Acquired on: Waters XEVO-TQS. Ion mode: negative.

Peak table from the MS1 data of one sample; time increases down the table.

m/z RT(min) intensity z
645.327 9.11 9.7e6 -
327.512 9.11 8.7e6 -
379.247 9.11 8.6e6 -
708.642 9.11 7.5e6 -
708.258 9.11 7.4e6 -
708.578 9.11 7.1e6 -
226.982 9.11 5.8e6 -
491.675 9.11 5.6e6 -
708.002 9.11 5.5e6 -
491.227 9.14 1.0e7 -
692.509 9.14 1.0e7 -
491.483 9.14 1.0e7 -
701.152 9.14 8.9e6 -
701.024 9.14 8.7e6 -
491.547 9.14 8.3e6 -
690.909 9.14 8.2e6 -
392.820 9.14 7.1e6 -
644.943 9.14 7.0e6 -
693.021 9.14 6.3e6 -
701.216 9.14 6.1e6 -
745.261 9.18 9.5e6 -
692.765 9.18 8.5e6 -
645.775 9.18 7.2e6 -
646.415 9.18 7.1e6 -
701.344 9.18 6.6e6 -
255.349 9.18 6.3e6 -
646.479 9.21 6.6e6 -
255.477 9.21 6.5e6 -
155.326 9.24 6.9e6 -
225.189 9.24 6.5e6 -
226.854 9.24 6.4e6 -
226.918 9.24 6.1e6 -
226.406 9.24 5.7e6 -
224.421 9.28 8.2e6 -
226.598 9.28 7.7e6 -
227.046 9.28 7.0e6 -
224.357 9.28 6.9e6 -
226.534 9.28 5.9e6 -
226.470 9.28 5.9e6 -
158.272 9.28 5.3e6 -
132.401 9.31 1.0e7 -
134.386 9.31 9.7e6 -
135.218 9.31 9.0e6 -
136.947 9.31 7.8e6 -
255.541 9.31 7.3e6 -
224.485 9.31 7.2e6 -
136.691 9.31 7.0e6 -
137.075 9.31 6.9e6 -
136.819 9.31 6.5e6 -
255.669 9.31 6.4e6 -
134.322 9.31 6.4e6 -
132.337 9.31 6.1e6 -
133.233 9.31 6.0e6 -
137.011 9.31 6.0e6 -
136.883 9.31 5.7e6 -
255.733 9.31 5.3e6 -
137.139 9.31 5.3e6 -
256.117 9.31 5.1e6 -
136.499 9.31 5.1e6 -
136.563 9.31 5.0e6 -
255.861 9.31 4.9e6 -
136.435 9.31 4.5e6 -
136.371 9.31 4.1e6 -
253.940 9.31 3.4e6 -
159.553 9.35 6.6e6 -
136.755 9.35 6.4e6 -
159.681 9.35 6.2e6 -
159.489 9.35 5.9e6 -
255.797 9.35 5.6e6 -
256.053 9.35 5.4e6 -
253.748 9.35 5.3e6 -
234.923 9.35 5.0e6 -
159.425 9.35 4.9e6 -
135.987 9.35 4.7e6 -
225.254 9.35 4.3e6 -
135.731 9.35 4.1e6 -
235.051 9.35 4.0e6 -
253.620 9.35 3.6e6 -
159.361 9.35 3.6e6 -
230.824 9.35 3.4e6 -
135.667 9.35 3.0e6 -
257.270 9.35 2.8e6 -
191.315 9.38 9.6e6 -
225.125 9.38 8.3e6 -
146.553 9.38 8.0e6 -
207.900 9.38 7.1e6 -
159.873 9.38 6.2e6 -
159.809 9.38 5.8e6 -
161.986 9.38 5.8e6 -
161.922 9.38 5.4e6 -
146.489 9.38 5.4e6 -
159.937 9.38 5.3e6 -
146.425 9.38 5.1e6 -
207.836 9.38 4.9e6 -
191.443 9.38 3.9e6 -
240.686 9.38 3.7e6 -
240.942 9.38 3.7e6 -
241.070 9.38 3.6e6 -
240.814 9.38 3.5e6 -
225.318 9.38 2.8e6 -
241.006 9.38 2.6e6 -
174.474 9.41 1.0e7 -
174.538 9.41 9.4e6 -
160.001 9.41 5.6e6 -
160.129 9.41 5.3e6 -
160.065 9.41 5.3e6 -
161.666 9.41 4.8e6 -
234.987 9.41 4.4e6 -
161.794 9.41 4.2e6 -
160.193 9.41 4.1e6 -
161.602 9.41 3.9e6 -
161.538 9.41 3.1e6 -
234.346 9.45 5.6e6 -
230.696 9.45 4.6e6 -
234.538 9.45 4.5e6 -
230.760 9.45 4.2e6 -
234.666 9.45 4.1e6 -
230.376 9.45 3.0e6 -
236.716 9.45 2.1e6 -
62.211 9.48 3.0e6 -
233.450 9.48 1.2e6 -
62.147 9.52 4.1e6 -
61.507 9.52 2.4e6 -
282.819 9.52 1.9e6 -
61.763 9.55 4.0e6 -
238.573 9.55 1.6e6 -
238.637 9.55 1.0e6 -
60.802 9.58 1.7e6 -
238.829 9.58 1.6e6 -
339.101 9.58 1.2e6 -
283.203 9.62 2.3e6 -
219.362 9.62 1.1e6 -
219.234 9.69 7.6e5 -
190.931 9.75 3.0e6 -
254.837 9.82 1.1e6 -
